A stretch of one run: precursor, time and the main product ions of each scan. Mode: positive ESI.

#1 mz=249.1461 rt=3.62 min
ion at 119.082, 521; ion at 129.087, 825; ion at 167.036, 87; ion at 176.120, 623;
ion at 176.931, 869; ion at 191.112, 970; ion at 207.039, 521; ion at 230.123, 651;
ion at 233.091, 449; ion at 242.115, 999

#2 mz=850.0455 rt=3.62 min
ion at 175.072, 364; ion at 197.079, 402; ion at 207.062, 415; ion at 361.191, 377;
ion at 555.170, 377; ion at 581.278, 434; ion at 675.971, 471; ion at 763.952, 408;
ion at 807.996, 999; ion at 809.002, 741

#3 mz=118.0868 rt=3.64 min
ion at 102.020, 17; ion at 118.086, 999

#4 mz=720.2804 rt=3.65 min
ion at 91.870, 314; ion at 109.065, 348; ion at 133.102, 352; ion at 181.050, 999;
ion at 287.127, 352; ion at 339.266, 343; ion at 344.103, 405; ion at 358.118, 319;
ion at 640.632, 343; ion at 674.266, 323

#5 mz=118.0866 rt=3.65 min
ion at 101.002, 67; ion at 118.087, 999

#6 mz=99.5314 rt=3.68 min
ion at 81.044, 303; ion at 88.023, 999; ion at 97.026, 266

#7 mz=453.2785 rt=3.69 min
ion at 137.068, 326; ion at 193.128, 385; ion at 205.084, 363; ion at 245.148, 358;
ion at 357.174, 369; ion at 435.268, 460; ion at 439.242, 417; ion at 451.258, 999;
ion at 451.312, 358; ion at 453.280, 876

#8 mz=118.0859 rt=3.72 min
ion at 101.486, 241; ion at 118.086, 999

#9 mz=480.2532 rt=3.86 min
ion at 102.068, 561; ion at 133.085, 892; ion at 137.136, 660; ion at 140.068, 999;
ion at 167.072, 652; ion at 233.124, 512; ion at 283.168, 528; ion at 305.174, 784;
ion at 443.238, 561; ion at 443.353, 528

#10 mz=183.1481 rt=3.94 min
ion at 83.048, 404; ion at 92.059, 390; ion at 125.060, 452; ion at 141.959, 376;
ion at 154.098, 397; ion at 156.138, 821; ion at 162.003, 342; ion at 165.091, 438;
ion at 168.078, 349; ion at 183.147, 999

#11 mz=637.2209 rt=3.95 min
ion at 301.138, 200; ion at 321.080, 240; ion at 357.121, 175; ion at 427.138, 223;
ion at 439.510, 198; ion at 485.191, 206; ion at 604.335, 195; ion at 635.328, 180;
ion at 635.340, 223; ion at 637.230, 999

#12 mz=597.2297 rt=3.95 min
ion at 147.039, 407; ion at 167.069, 999; ion at 191.070, 455; ion at 209.081, 604;
ion at 263.089, 557; ion at 281.135, 419; ion at 323.092, 574; ion at 327.243, 389;
ion at 417.156, 604; ion at 595.357, 431

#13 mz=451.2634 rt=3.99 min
ion at 187.108, 438; ion at 191.105, 438; ion at 193.105, 404; ion at 221.145, 500;
ion at 229.132, 397; ion at 294.149, 431; ion at 417.237, 424; ion at 443.667, 438;
ion at 449.257, 410; ion at 451.267, 999

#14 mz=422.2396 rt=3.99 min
ion at 125.097, 554; ion at 135.070, 726; ion at 155.109, 654; ion at 193.042, 554;
ion at 200.096, 799; ion at 227.124, 545; ion at 231.125, 563; ion at 303.201, 545;
ion at 387.204, 999; ion at 394.475, 926

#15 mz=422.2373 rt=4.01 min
ion at 189.112, 601; ion at 193.119, 533; ion at 195.061, 518; ion at 199.094, 639;
ion at 227.130, 999; ion at 228.126, 473; ion at 257.186, 481; ion at 261.132, 503;
ion at 387.200, 789; ion at 420.277, 526

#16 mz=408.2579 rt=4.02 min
ion at 135.116, 524; ion at 184.105, 460; ion at 213.109, 645; ion at 217.142, 411;
ion at 245.102, 623; ion at 275.132, 475; ion at 289.131, 383; ion at 373.221, 999;
ion at 374.236, 383; ion at 389.234, 588

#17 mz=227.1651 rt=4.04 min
ion at 105.035, 696; ion at 109.116, 802; ion at 128.070, 923; ion at 131.089, 893;
ion at 135.120, 939; ion at 158.047, 696; ion at 181.043, 681; ion at 209.157, 711;
ion at 211.103, 817; ion at 227.163, 999

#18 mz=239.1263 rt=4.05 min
ion at 103.074, 121; ion at 105.033, 373; ion at 105.846, 130; ion at 143.101, 121;
ion at 163.075, 999; ion at 164.081, 307; ion at 178.144, 121; ion at 195.113, 99;
ion at 221.091, 115; ion at 224.947, 112

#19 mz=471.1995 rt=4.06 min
ion at 153.027, 266; ion at 153.096, 277; ion at 186.114, 254; ion at 191.072, 243;
ion at 207.080, 292; ion at 277.246, 326; ion at 306.238, 247; ion at 309.148, 999;
ion at 310.155, 471; ion at 437.296, 254

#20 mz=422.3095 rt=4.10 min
ion at 99.047, 262; ion at 109.102, 321; ion at 117.073, 306; ion at 119.082, 490;
ion at 179.151, 266; ion at 216.170, 255; ion at 229.147, 466; ion at 241.153, 317;
ion at 269.173, 999; ion at 270.175, 329

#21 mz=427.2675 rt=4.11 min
ion at 127.076, 418; ion at 167.074, 457; ion at 177.092, 816; ion at 211.144, 405;
ion at 242.167, 522; ion at 325.132, 450; ion at 329.174, 450; ion at 410.282, 450;
ion at 425.216, 418; ion at 427.265, 999

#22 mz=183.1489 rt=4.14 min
ion at 83.048, 388; ion at 97.978, 431; ion at 100.074, 395; ion at 105.031, 309;
ion at 123.045, 309; ion at 141.955, 446; ion at 156.136, 999; ion at 157.051, 381;
ion at 159.967, 381; ion at 183.153, 582

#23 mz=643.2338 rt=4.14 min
ion at 167.069, 999; ion at 191.073, 897; ion at 207.067, 488; ion at 211.118, 519;
ion at 225.073, 724; ion at 245.081, 598; ion at 311.092, 566; ion at 417.154, 936;
ion at 463.232, 527; ion at 481.655, 614

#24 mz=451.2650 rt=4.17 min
ion at 209.078, 588; ion at 228.135, 315; ion at 243.123, 347; ion at 245.141, 363;
ion at 309.142, 379; ion at 309.181, 331; ion at 377.192, 395; ion at 399.148, 315;
ion at 406.294, 465; ion at 451.264, 999

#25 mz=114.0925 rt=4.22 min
ion at 114.091, 999

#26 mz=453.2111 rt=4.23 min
ion at 107.089, 206; ion at 111.056, 173; ion at 130.109, 206; ion at 140.071, 220;
ion at 207.096, 235; ion at 216.182, 167; ion at 359.146, 215; ion at 433.298, 197;
ion at 451.280, 235; ion at 453.211, 999

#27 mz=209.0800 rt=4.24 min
ion at 99.081, 585; ion at 106.038, 657; ion at 121.070, 351; ion at 126.069, 486;
ion at 149.064, 486; ion at 175.096, 999; ion at 177.052, 468; ion at 182.096, 648;
ion at 207.030, 378; ion at 209.083, 693

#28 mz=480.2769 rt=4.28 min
ion at 91.053, 911; ion at 165.048, 823; ion at 253.166, 867; ion at 265.167, 925;
ion at 267.116, 955; ion at 269.075, 896; ion at 294.190, 852; ion at 341.143, 999;
ion at 423.002, 896; ion at 428.231, 955

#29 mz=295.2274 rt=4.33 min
ion at 105.075, 539; ion at 121.099, 539; ion at 132.085, 423; ion at 176.065, 379;
ion at 183.098, 372; ion at 183.135, 430; ion at 242.161, 423; ion at 255.008, 379;
ion at 277.217, 489; ion at 295.230, 999

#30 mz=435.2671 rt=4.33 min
ion at 165.087, 368; ion at 167.069, 694; ion at 181.086, 382; ion at 189.112, 489;
ion at 193.125, 418; ion at 227.127, 496; ion at 232.078, 404; ion at 247.164, 376;
ion at 367.188, 376; ion at 435.271, 999

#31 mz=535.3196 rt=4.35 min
ion at 125.100, 445; ion at 166.130, 496; ion at 187.114, 452; ion at 245.121, 481;
ion at 275.165, 489; ion at 277.154, 518; ion at 420.255, 452; ion at 533.297, 737;
ion at 533.329, 489; ion at 535.318, 999

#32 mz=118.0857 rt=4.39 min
ion at 99.994, 193; ion at 118.085, 999

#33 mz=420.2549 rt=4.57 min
ion at 125.098, 585; ion at 141.056, 500; ion at 171.106, 999; ion at 185.131, 601;
ion at 245.128, 515; ion at 248.134, 515; ion at 387.229, 702; ion at 401.261, 687;
ion at 404.264, 500; ion at 418.261, 562

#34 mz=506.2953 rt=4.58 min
ion at 227.125, 999; ion at 228.137, 479; ion at 241.107, 466; ion at 283.161, 594;
ion at 373.132, 493; ion at 387.252, 500; ion at 453.243, 857; ion at 471.256, 736;
ion at 472.265, 486; ion at 473.312, 601

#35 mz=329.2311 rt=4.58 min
ion at 95.084, 475; ion at 99.078, 999; ion at 127.111, 491; ion at 139.075, 608;
ion at 157.127, 583; ion at 211.132, 558; ion at 259.170, 566; ion at 278.144, 549;
ion at 291.197, 483; ion at 293.217, 807

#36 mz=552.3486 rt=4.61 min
ion at 107.087, 769; ion at 137.064, 810; ion at 177.061, 837; ion at 193.128, 823;
ion at 207.099, 878; ion at 209.121, 769; ion at 291.206, 999; ion at 335.188, 823;
ion at 349.198, 823; ion at 393.186, 796

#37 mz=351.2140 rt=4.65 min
ion at 76.977, 564; ion at 87.054, 370; ion at 116.111, 422; ion at 155.114, 428;
ion at 239.118, 331; ion at 249.178, 344; ion at 268.085, 389; ion at 273.141, 344;
ion at 316.194, 422; ion at 351.213, 999

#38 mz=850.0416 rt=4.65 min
ion at 106.040, 290; ion at 224.131, 276; ion at 431.967, 315; ion at 484.259, 295;
ion at 486.186, 271; ion at 515.239, 310; ion at 594.034, 280; ion at 779.442, 315;
ion at 808.001, 999; ion at 850.051, 984

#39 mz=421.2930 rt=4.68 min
ion at 99.046, 743; ion at 111.081, 816; ion at 118.088, 719; ion at 171.144, 743;
ion at 207.099, 755; ion at 222.127, 999; ion at 235.135, 731; ion at 249.756, 743;
ion at 386.276, 963; ion at 419.280, 731

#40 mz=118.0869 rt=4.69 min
ion at 98.126, 17; ion at 118.087, 999

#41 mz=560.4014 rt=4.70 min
ion at 133.104, 233; ion at 242.926, 248; ion at 287.077, 263; ion at 309.197, 248;
ion at 501.119, 226; ion at 507.364, 229; ion at 509.309, 259; ion at 543.371, 999;
ion at 558.397, 237; ion at 560.399, 577

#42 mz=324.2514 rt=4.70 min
ion at 141.136, 809; ion at 154.116, 629; ion at 163.108, 719; ion at 191.108, 651;
ion at 209.178, 584; ion at 232.857, 572; ion at 243.106, 606; ion at 305.171, 999;
ion at 307.177, 617; ion at 307.260, 696

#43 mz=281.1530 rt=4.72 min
ion at 78.921, 574; ion at 109.108, 684; ion at 133.065, 574; ion at 139.108, 574;
ion at 193.070, 574; ion at 211.073, 999; ion at 247.170, 574; ion at 249.771, 537;
ion at 262.190, 555; ion at 281.157, 879

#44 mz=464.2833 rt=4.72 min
ion at 141.124, 639; ion at 149.060, 559; ion at 227.129, 735; ion at 241.144, 727;
ion at 245.139, 999; ion at 290.219, 551; ion at 297.148, 599; ion at 411.247, 703;
ion at 429.251, 839; ion at 462.406, 616

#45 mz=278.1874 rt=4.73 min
ion at 125.071, 532; ion at 127.109, 500; ion at 133.062, 491; ion at 145.098, 346;
ion at 149.020, 999; ion at 181.072, 637; ion at 191.089, 354; ion at 203.081, 435;
ion at 219.071, 572; ion at 219.133, 362

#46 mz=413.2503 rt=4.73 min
ion at 194.115, 450; ion at 205.081, 473; ion at 209.121, 755; ion at 211.134, 785;
ion at 267.129, 488; ion at 335.137, 473; ion at 345.231, 450; ion at 378.218, 458;
ion at 395.289, 465; ion at 411.273, 999

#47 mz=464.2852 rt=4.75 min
ion at 111.046, 596; ion at 149.023, 512; ion at 149.056, 949; ion at 161.058, 546;
ion at 227.129, 999; ion at 246.149, 571; ion at 293.059, 495; ion at 295.152, 596;
ion at 303.177, 655; ion at 429.245, 747

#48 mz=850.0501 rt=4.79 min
ion at 124.090, 532; ion at 197.093, 612; ion at 228.912, 628; ion at 277.114, 548;
ion at 406.269, 572; ion at 482.958, 540; ion at 687.399, 669; ion at 808.007, 846;
ion at 808.994, 999; ion at 850.058, 749

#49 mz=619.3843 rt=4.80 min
ion at 151.073, 572; ion at 213.078, 627; ion at 246.065, 518; ion at 289.219, 708;
ion at 290.946, 527; ion at 307.143, 509; ion at 319.166, 527; ion at 391.984, 563;
ion at 578.167, 481; ion at 619.382, 999

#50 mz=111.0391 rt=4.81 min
ion at 74.987, 565; ion at 87.005, 565; ion at 90.018, 593; ion at 99.012, 631;
ion at 100.032, 999

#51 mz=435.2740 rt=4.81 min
ion at 139.047, 322; ion at 187.111, 375; ion at 229.132, 344; ion at 242.167, 370;
ion at 273.190, 380; ion at 327.218, 365; ion at 365.218, 301; ion at 399.239, 386;
ion at 410.842, 396; ion at 435.273, 999

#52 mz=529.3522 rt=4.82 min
ion at 99.044, 402; ion at 148.126, 443; ion at 166.092, 556; ion at 251.146, 355;
ion at 309.191, 360; ion at 341.106, 384; ion at 374.185, 420; ion at 455.363, 384;
ion at 527.322, 467; ion at 529.345, 999

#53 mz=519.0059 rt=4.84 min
ion at 167.111, 890; ion at 173.134, 821; ion at 191.102, 835; ion at 249.146, 876;
ion at 265.144, 999; ion at 275.185, 807; ion at 287.154, 794; ion at 322.185, 985;
ion at 499.314, 958; ion at 517.270, 835

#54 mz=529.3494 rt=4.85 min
ion at 127.080, 611; ion at 133.101, 592; ion at 163.063, 611; ion at 183.141, 620;
ion at 273.180, 879; ion at 361.198, 620; ion at 496.328, 731; ion at 509.992, 638;
ion at 527.343, 999; ion at 529.343, 601

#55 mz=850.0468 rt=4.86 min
ion at 179.093, 542; ion at 253.084, 517; ion at 262.187, 762; ion at 339.958, 584;
ion at 623.386, 517; ion at 625.204, 542; ion at 764.539, 567; ion at 808.006, 999;
ion at 808.998, 762; ion at 850.041, 923

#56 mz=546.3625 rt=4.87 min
ion at 97.064, 700; ion at 97.105, 999; ion at 261.004, 700; ion at 301.159, 735;
ion at 349.168, 758; ion at 485.178, 815; ion at 512.326, 758; ion at 515.302, 781;
ion at 518.072, 723; ion at 543.313, 987

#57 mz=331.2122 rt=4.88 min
ion at 85.065, 295; ion at 125.099, 340; ion at 149.060, 534; ion at 171.100, 400;
ion at 189.112, 999; ion at 277.218, 332; ion at 295.227, 356; ion at 303.129, 303;
ion at 313.201, 534; ion at 314.210, 307

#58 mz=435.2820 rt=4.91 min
ion at 139.049, 930; ion at 208.078, 350; ion at 217.127, 305; ion at 227.126, 305;
ion at 238.095, 413; ion at 271.146, 300; ion at 325.103, 315; ion at 425.193, 379;
ion at 433.251, 576; ion at 435.285, 999

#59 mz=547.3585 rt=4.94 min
ion at 140.080, 724; ion at 220.229, 999; ion at 249.146, 737; ion at 262.061, 724;
ion at 373.155, 762; ion at 397.248, 899; ion at 442.943, 737; ion at 510.260, 911;
ion at 513.309, 724; ion at 545.345, 962

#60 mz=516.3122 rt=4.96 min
ion at 124.123, 999; ion at 140.066, 913; ion at 220.146, 928; ion at 227.144, 885;
ion at 295.190, 913; ion at 410.193, 899; ion at 444.337, 899; ion at 444.400, 871;
ion at 461.318, 956; ion at 464.353, 985

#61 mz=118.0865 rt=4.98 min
ion at 100.026, 310; ion at 118.086, 999

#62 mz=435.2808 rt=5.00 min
ion at 93.073, 347; ion at 139.051, 664; ion at 141.129, 605; ion at 193.125, 405;
ion at 286.178, 347; ion at 302.894, 364; ion at 316.052, 364; ion at 419.237, 405;
ion at 433.157, 564; ion at 435.280, 999

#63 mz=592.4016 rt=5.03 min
ion at 163.108, 615; ion at 227.130, 999; ion at 245.141, 675; ion at 246.143, 734;
ion at 369.221, 683; ion at 387.204, 982; ion at 397.251, 615; ion at 399.232, 726;
ion at 439.264, 828; ion at 539.349, 879

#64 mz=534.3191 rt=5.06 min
ion at 143.099, 800; ion at 192.154, 828; ion at 250.929, 728; ion at 267.122, 800;
ion at 335.177, 757; ion at 383.218, 814; ion at 387.197, 970; ion at 495.005, 999;
ion at 531.275, 714; ion at 532.295, 728

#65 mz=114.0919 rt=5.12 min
ion at 88.533, 20; ion at 114.091, 999

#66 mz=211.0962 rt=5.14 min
ion at 81.074, 513; ion at 117.997, 513; ion at 136.021, 530; ion at 149.064, 999;
ion at 152.018, 548; ion at 152.970, 486; ion at 195.118, 521

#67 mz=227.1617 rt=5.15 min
ion at 104.984, 819; ion at 105.035, 599; ion at 114.092, 999; ion at 121.105, 500;
ion at 129.055, 609; ion at 140.969, 719; ion at 148.967, 569; ion at 149.057, 639;
ion at 211.248, 609; ion at 227.159, 470

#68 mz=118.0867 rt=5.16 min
ion at 81.049, 19; ion at 94.086, 107; ion at 111.969, 185; ion at 118.088, 999

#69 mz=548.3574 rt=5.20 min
ion at 109.102, 984; ion at 119.086, 927; ion at 125.096, 999; ion at 230.126, 912;
ion at 343.162, 912; ion at 374.158, 868; ion at 473.155, 984; ion at 526.472, 984;
ion at 545.356, 955; ion at 546.301, 999

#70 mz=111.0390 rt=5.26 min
ion at 88.021, 802; ion at 96.011, 999; ion at 97.026, 999; ion at 99.012, 969;
ion at 111.037, 893

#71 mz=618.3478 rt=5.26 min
ion at 101.062, 438; ion at 137.101, 555; ion at 227.128, 431; ion at 229.144, 372;
ion at 240.130, 392; ion at 413.221, 999; ion at 493.158, 398; ion at 583.308, 424;
ion at 584.323, 588; ion at 585.313, 483

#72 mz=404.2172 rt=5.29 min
ion at 99.040, 390; ion at 175.017, 363; ion at 233.067, 390; ion at 269.134, 404;
ion at 271.228, 342; ion at 332.134, 486; ion at 363.666, 445; ion at 369.260, 417;
ion at 387.197, 999; ion at 388.251, 349

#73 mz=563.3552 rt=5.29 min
ion at 124.050, 488; ion at 202.168, 465; ion at 215.131, 511; ion at 256.139, 488;
ion at 291.224, 564; ion at 297.191, 724; ion at 391.213, 473; ion at 545.302, 465;
ion at 561.384, 557; ion at 563.353, 999

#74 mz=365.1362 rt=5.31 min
ion at 151.098, 589; ion at 182.101, 474; ion at 208.067, 323; ion at 228.050, 381;
ion at 251.165, 323; ion at 273.186, 374; ion at 274.124, 417; ion at 353.113, 359;
ion at 363.256, 345; ion at 365.135, 999

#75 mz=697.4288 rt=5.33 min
ion at 101.058, 479; ion at 123.118, 470; ion at 185.075, 462; ion at 197.126, 487;
ion at 211.144, 630; ion at 225.132, 479; ion at 263.164, 596; ion at 467.344, 613;
ion at 469.272, 562; ion at 697.426, 999

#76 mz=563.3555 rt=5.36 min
ion at 116.085, 722; ion at 158.102, 571; ion at 186.139, 624; ion at 223.138, 606;
ion at 231.136, 722; ion at 247.158, 571; ion at 383.226, 776; ion at 450.257, 544;
ion at 529.336, 803; ion at 561.337, 999

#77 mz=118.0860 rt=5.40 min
ion at 102.058, 149; ion at 118.086, 999

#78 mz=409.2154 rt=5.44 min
ion at 121.066, 323; ion at 253.106, 300; ion at 255.068, 300; ion at 255.096, 358;
ion at 299.255, 306; ion at 355.288, 427; ion at 365.161, 306; ion at 373.309, 433;
ion at 389.164, 358; ion at 409.218, 999

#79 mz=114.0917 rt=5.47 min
ion at 114.091, 999; ion at 114.446, 120

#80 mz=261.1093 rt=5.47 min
ion at 119.086, 277; ion at 148.049, 299; ion at 167.075, 293; ion at 203.110, 315;
ion at 217.130, 391; ion at 219.044, 282; ion at 225.147, 244; ion at 238.104, 299;
ion at 259.090, 320; ion at 261.111, 999

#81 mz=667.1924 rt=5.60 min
ion at 143.103, 97; ion at 337.103, 193; ion at 351.218, 91; ion at 353.078, 999;
ion at 353.121, 116; ion at 354.086, 216; ion at 491.222, 100; ion at 631.398, 103;
ion at 637.306, 91; ion at 665.339, 112

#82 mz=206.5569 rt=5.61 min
ion at 100.990, 360; ion at 105.035, 999; ion at 160.990, 240; ion at 164.987, 448;
ion at 182.971, 376; ion at 186.109, 448; ion at 197.011, 623; ion at 197.984, 352;
ion at 204.051, 503

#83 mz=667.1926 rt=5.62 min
ion at 231.131, 342; ion at 337.106, 411; ion at 352.882, 303; ion at 353.077, 999;
ion at 353.134, 303; ion at 354.086, 402; ion at 355.079, 277; ion at 391.343, 281;
ion at 541.401, 355; ion at 664.433, 264

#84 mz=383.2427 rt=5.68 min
ion at 140.066, 554; ion at 179.138, 509; ion at 251.190, 472; ion at 281.169, 445;
ion at 326.248, 518; ion at 347.263, 545; ion at 359.138, 536; ion at 377.151, 572;
ion at 381.127, 999; ion at 381.216, 445

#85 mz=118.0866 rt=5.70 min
ion at 101.002, 191; ion at 118.087, 999

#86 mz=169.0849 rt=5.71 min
ion at 82.947, 999; ion at 136.058, 83; ion at 151.095, 611; ion at 151.112, 611;
ion at 152.953, 555; ion at 153.948, 846

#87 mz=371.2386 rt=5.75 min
ion at 95.088, 503; ion at 113.057, 457; ion at 115.072, 418; ion at 151.110, 457;
ion at 171.099, 434; ion at 188.853, 434; ion at 211.060, 449; ion at 255.227, 999;
ion at 301.187, 457; ion at 371.240, 945

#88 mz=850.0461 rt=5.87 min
ion at 95.088, 273; ion at 221.189, 261; ion at 243.977, 222; ion at 353.222, 238;
ion at 433.103, 238; ion at 591.183, 219; ion at 607.393, 222; ion at 655.965, 258;
ion at 807.995, 999; ion at 810.027, 273

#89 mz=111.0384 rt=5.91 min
ion at 74.973, 432; ion at 79.018, 369; ion at 87.007, 340; ion at 88.024, 567;
ion at 97.030, 425; ion at 99.014, 999; ion at 111.037, 312

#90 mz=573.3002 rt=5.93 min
ion at 155.107, 162; ion at 265.141, 157; ion at 313.272, 999; ion at 314.272, 246;
ion at 315.283, 169; ion at 335.078, 160; ion at 393.304, 157; ion at 555.295, 165;
ion at 556.290, 215; ion at 571.400, 212

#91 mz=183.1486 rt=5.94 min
ion at 107.087, 885; ion at 113.958, 842; ion at 119.066, 785; ion at 156.141, 257;
ion at 157.141, 828; ion at 162.010, 999; ion at 183.146, 671

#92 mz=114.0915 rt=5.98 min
ion at 113.077, 177; ion at 114.091, 999; ion at 114.240, 48

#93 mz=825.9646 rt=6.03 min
ion at 135.121, 416; ion at 225.171, 506; ion at 288.129, 576; ion at 319.931, 444;
ion at 423.301, 416; ion at 451.304, 437; ion at 470.897, 409; ion at 513.139, 451;
ion at 823.529, 409; ion at 825.969, 999

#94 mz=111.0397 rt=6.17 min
ion at 90.526, 964; ion at 99.533, 999; ion at 108.517, 534

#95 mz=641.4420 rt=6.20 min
ion at 137.128, 630; ion at 189.156, 456; ion at 225.131, 594; ion at 229.153, 478;
ion at 268.173, 427; ion at 324.244, 456; ion at 339.189, 427; ion at 605.423, 760;
ion at 623.429, 767; ion at 641.434, 999

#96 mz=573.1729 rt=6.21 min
ion at 109.098, 145; ion at 135.081, 128; ion at 149.059, 147; ion at 150.061, 152;
ion at 155.107, 128; ion at 192.184, 132; ion at 245.134, 132; ion at 482.738, 165;
ion at 541.320, 143; ion at 573.174, 999

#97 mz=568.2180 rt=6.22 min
ion at 89.059, 175; ion at 105.033, 169; ion at 149.058, 999; ion at 189.096, 197;
ion at 193.086, 380; ion at 211.098, 194; ion at 227.183, 222; ion at 341.098, 172;
ion at 342.099, 228; ion at 566.387, 219

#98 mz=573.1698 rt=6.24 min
ion at 147.117, 190; ion at 191.842, 232; ion at 333.204, 214; ion at 371.279, 178;
ion at 381.092, 178; ion at 385.081, 295; ion at 387.350, 193; ion at 396.919, 217;
ion at 437.197, 241; ion at 573.171, 999

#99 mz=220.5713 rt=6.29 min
ion at 80.953, 136; ion at 105.035, 999; ion at 160.987, 247; ion at 161.091, 138;
ion at 163.077, 234; ion at 209.063, 798; ion at 211.060, 141; ion at 215.022, 169;
ion at 217.028, 118; ion at 218.070, 355

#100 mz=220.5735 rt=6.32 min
ion at 90.977, 496; ion at 105.033, 707; ion at 161.995, 394; ion at 179.002, 510;
ion at 184.003, 408; ion at 197.011, 591; ion at 200.107, 469; ion at 209.063, 856;
ion at 215.024, 999; ion at 218.069, 890

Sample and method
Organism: Homo sapiens
Instrument: maXis
Method: C18 positive ESI, maXis Q-TOF
Material: skin swab, Foot
Treatment: personal products resumed
Clinical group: healthy
Time: week 8
Dataset: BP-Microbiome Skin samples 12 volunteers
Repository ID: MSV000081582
